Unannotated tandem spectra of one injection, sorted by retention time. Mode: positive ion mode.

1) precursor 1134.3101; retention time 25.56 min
strong (>30%): 149.045 221.085 223.081 225.043 281.051 283.049 342.018 343.015 356.069 357.068

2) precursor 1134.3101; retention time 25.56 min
strong (>30%): 1134.309
medium (5-30%): 355.139 356.113 357.073 358.173 430.078 431.035 432.036 433.044 1117.235

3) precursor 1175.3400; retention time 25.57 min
strong (>30%): 281.064 341.086 355.231 503.182 504.121 1087.095 1115.048 1157.237
medium (5-30%): 429.266 1068.384

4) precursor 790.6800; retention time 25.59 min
strong (>30%): 773.721
medium (5-30%): 491.480 492.459 493.453 599.542 600.566 601.580 755.755 772.716

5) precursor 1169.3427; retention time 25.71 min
strong (>30%): 1109.637 1151.008 1152.059
medium (5-30%): 680.528 837.710 937.807 940.954 972.826 1106.680 1115.648

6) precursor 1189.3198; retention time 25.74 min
strong (>30%): 281.059 341.017 355.051 429.061 430.109 431.180 503.063 505.062
medium (5-30%): 356.087 504.091

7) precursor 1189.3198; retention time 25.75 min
strong (>30%): 281.072 355.089 356.020 429.055 430.093 503.068 504.129
medium (5-30%): 282.131 340.920 342.002

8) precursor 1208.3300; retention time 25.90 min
strong (>30%): 283.074 356.136 357.058 429.038 430.113 431.037 432.053 433.067 505.083 1191.338

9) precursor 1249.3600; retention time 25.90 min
strong (>30%): 327.192 341.021 355.146 359.696 415.133 612.273 823.926 859.069 1035.284 1232.151

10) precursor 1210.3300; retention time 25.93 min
strong (>30%): 283.102 357.193 358.203 429.168 430.108 431.147 432.169 433.107 505.215 1193.493

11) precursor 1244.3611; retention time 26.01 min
strong (>30%): 883.776 1016.150 1031.934 1134.208 1240.768
medium (5-30%): 482.677 809.383 896.858 1197.517 1233.771

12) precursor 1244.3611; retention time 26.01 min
strong (>30%): 504.195 896.802 1184.135 1189.063 1197.613 1201.944 1206.005 1224.859 1225.796 1238.441

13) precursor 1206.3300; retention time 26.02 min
strong (>30%): 281.180 355.095 356.197 357.127 429.150 430.107 431.084 504.252 505.220 1189.301

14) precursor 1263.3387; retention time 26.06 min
strong (>30%): 281.064 355.065 356.057 357.043 429.114 430.041 431.135 503.115
medium (5-30%): 504.146 505.139

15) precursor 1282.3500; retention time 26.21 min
strong (>30%): 355.094 356.172 357.141 358.118 430.133 431.142 432.160 433.137 506.250 1265.339

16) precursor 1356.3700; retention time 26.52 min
strong (>30%): 146.083 149.044 221.084 222.086 223.082 238.170 281.050 301.058 446.996 938.870

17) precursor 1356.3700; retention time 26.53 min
strong (>30%): 355.069 356.090 357.078 358.076 429.082 430.071 431.065 432.054 504.232 505.078

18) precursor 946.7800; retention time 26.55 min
strong (>30%): 599.600 600.584 601.541 928.846 929.831
medium (5-30%): 647.597 648.587 649.548
weak (<5%): 602.547

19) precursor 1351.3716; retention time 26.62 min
strong (>30%): 341.061 355.042 356.158 357.155 429.122 430.056 431.059 503.167
medium (5-30%): 281.026 504.159

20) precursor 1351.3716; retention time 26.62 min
strong (>30%): 340.980 355.031 429.060 430.124 503.066
medium (5-30%): 281.105 325.018 356.135 504.106 1334.425

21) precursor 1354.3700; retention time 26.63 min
strong (>30%): 343.134 355.145 356.140 357.033 429.144 430.135 431.113 503.111 504.138 505.187

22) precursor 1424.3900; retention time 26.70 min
strong (>30%): 341.005 355.046 429.064 503.059
medium (5-30%): 324.964 326.959 358.949 369.050 415.084 577.078

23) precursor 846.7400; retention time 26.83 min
strong (>30%): 829.814
medium (5-30%): 547.533 548.555 549.517 600.593 601.573 811.841 828.988
weak (<5%): 599.631

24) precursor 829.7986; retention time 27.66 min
strong (>30%): 523.686 570.533 571.213
medium (5-30%): 524.590 812.828
weak (<5%): 813.813

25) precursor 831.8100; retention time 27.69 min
strong (>30%): 524.500 525.470 571.605 572.552
medium (5-30%): 523.518 570.637 814.830

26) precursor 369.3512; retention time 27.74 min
strong (>30%): 161.160 233.210 243.218 287.266 369.346
medium (5-30%): 135.112 189.132 203.167 257.215 259.257

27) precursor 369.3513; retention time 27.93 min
strong (>30%): 161.142 233.232 243.215 287.278 369.357
medium (5-30%): 135.120 147.144 203.187 257.235 259.231

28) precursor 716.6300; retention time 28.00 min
strong (>30%): 369.361 370.384 371.377 699.668
medium (5-30%): 698.683

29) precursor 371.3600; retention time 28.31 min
strong (>30%): 162.147 204.182 234.246 244.223 245.217 258.207 259.242 260.276 288.287 289.322

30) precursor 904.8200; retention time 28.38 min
strong (>30%): 602.576 603.581 604.583 605.598 606.577 607.555 887.837
medium (5-30%): 575.544 601.567 887.069

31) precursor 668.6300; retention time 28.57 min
strong (>30%): 369.340 370.339 371.336
medium (5-30%): 283.301 311.387 650.624 651.637

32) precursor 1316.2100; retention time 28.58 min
strong (>30%): 482.517 1087.178 1186.882 1255.822 1266.064 1267.127 1298.391 1299.172
medium (5-30%): 543.501 1294.609

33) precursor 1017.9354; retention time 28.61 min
strong (>30%): 369.355 649.672
medium (5-30%): 493.508 565.615 647.679 729.713
weak (<5%): 737.906

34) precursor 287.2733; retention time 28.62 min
strong (>30%): 135.121 161.153 175.149 189.124 191.187 203.204 205.205 217.195 231.228
medium (5-30%): 147.109

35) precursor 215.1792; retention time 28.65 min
strong (>30%): 119.070 133.080 145.192 159.121 173.178 187.182
medium (5-30%): 105.097 109.142 121.133 135.167

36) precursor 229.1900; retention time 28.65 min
strong (>30%): 119.073 121.087 133.077 135.119 145.068 147.114 159.092 173.124 187.200 201.181

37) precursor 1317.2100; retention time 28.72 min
strong (>30%): 1317.211
medium (5-30%): 1048.802 1101.017 1216.719 1257.228 1267.001 1268.062 1280.939 1281.738 1299.347

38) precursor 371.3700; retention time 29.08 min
strong (>30%): 95.122 109.122 135.141 149.140 163.214 177.175 217.201 259.243 261.292 353.238

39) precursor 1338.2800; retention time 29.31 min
strong (>30%): 680.673 1278.438 1320.155
medium (5-30%): 1033.632 1135.910 1207.330 1237.304 1280.723 1319.416 1320.791

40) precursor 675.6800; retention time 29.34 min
strong (>30%): 305.312 306.266 307.250
medium (5-30%): 658.621

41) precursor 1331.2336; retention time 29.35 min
strong (>30%): 673.701 708.441 1245.967 1271.233 1283.388 1313.810
medium (5-30%): 574.931 680.620 1289.918 1295.790

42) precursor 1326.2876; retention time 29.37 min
strong (>30%): 593.435 639.255 659.920 675.091 675.781 829.570 906.842 963.766 1269.030 1285.189

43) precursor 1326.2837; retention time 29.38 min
strong (>30%): 673.891 674.702 683.668 954.077 1097.940 1135.603 1206.183 1282.275 1290.510 1308.033

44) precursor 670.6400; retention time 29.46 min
strong (>30%): 303.217 652.602 653.536
medium (5-30%): 284.294 311.309 369.349 371.406 425.415 610.270 612.229

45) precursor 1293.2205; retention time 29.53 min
strong (>30%): 701.758 1041.918 1059.776 1124.016 1178.288 1209.204 1234.420 1239.047 1276.469 1277.287

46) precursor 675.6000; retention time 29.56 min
strong (>30%): 305.233 306.210
medium (5-30%): 307.204
weak (<5%): 370.342

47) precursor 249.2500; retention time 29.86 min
strong (>30%): 132.123
medium (5-30%): 118.144 231.184

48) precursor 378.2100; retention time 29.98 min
strong (>30%): 360.272 361.199
medium (5-30%): 97.101 113.153 115.131 248.196 290.143 318.257 319.187 320.268

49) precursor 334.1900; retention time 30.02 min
strong (>30%): 215.162 316.148 317.184
medium (5-30%): 97.056 105.027 274.259 276.154 298.198 299.167 306.125

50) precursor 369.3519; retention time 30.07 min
strong (>30%): 135.153 147.102 161.142 189.146 203.169 233.268 243.235 257.218 259.300 351.234

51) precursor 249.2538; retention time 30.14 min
strong (>30%): 132.110
medium (5-30%): 118.161 231.114

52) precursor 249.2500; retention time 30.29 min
strong (>30%): 132.099
medium (5-30%): 118.092 231.142

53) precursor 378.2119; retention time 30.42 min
strong (>30%): 318.149 360.213 361.143
medium (5-30%): 98.932 113.005 115.087 123.092 248.220 319.063 343.165

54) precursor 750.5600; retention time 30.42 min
strong (>30%): 97.064 283.262 312.098 467.287 626.588 630.336 689.534 690.531 721.552 732.773

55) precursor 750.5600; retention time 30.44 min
strong (>30%): 665.260 690.484 732.401 733.507
medium (5-30%): 620.334 626.660 662.424 689.563 692.416 715.521

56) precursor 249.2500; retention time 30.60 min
strong (>30%): 132.130
medium (5-30%): 118.100 231.147

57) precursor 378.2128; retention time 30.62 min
strong (>30%): 96.853 99.044 101.060 111.049 123.080 142.100 209.056 241.957 285.007 360.257

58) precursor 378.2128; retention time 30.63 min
strong (>30%): 360.214 361.184
medium (5-30%): 97.074 99.109 115.020 157.132 318.176 319.187 320.155 343.209

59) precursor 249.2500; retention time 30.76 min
strong (>30%): 118.151 132.118
medium (5-30%): 231.156

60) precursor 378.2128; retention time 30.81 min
strong (>30%): 97.064 99.044 131.070 275.219 285.335 299.147 327.872 332.305 360.116 360.265

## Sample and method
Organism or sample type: Homo sapiens
Mass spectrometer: LTQ Velos ETD
Material: blood plasma
Clinical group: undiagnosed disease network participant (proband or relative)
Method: LC-MS/MS lipidomics, positive mode
Title: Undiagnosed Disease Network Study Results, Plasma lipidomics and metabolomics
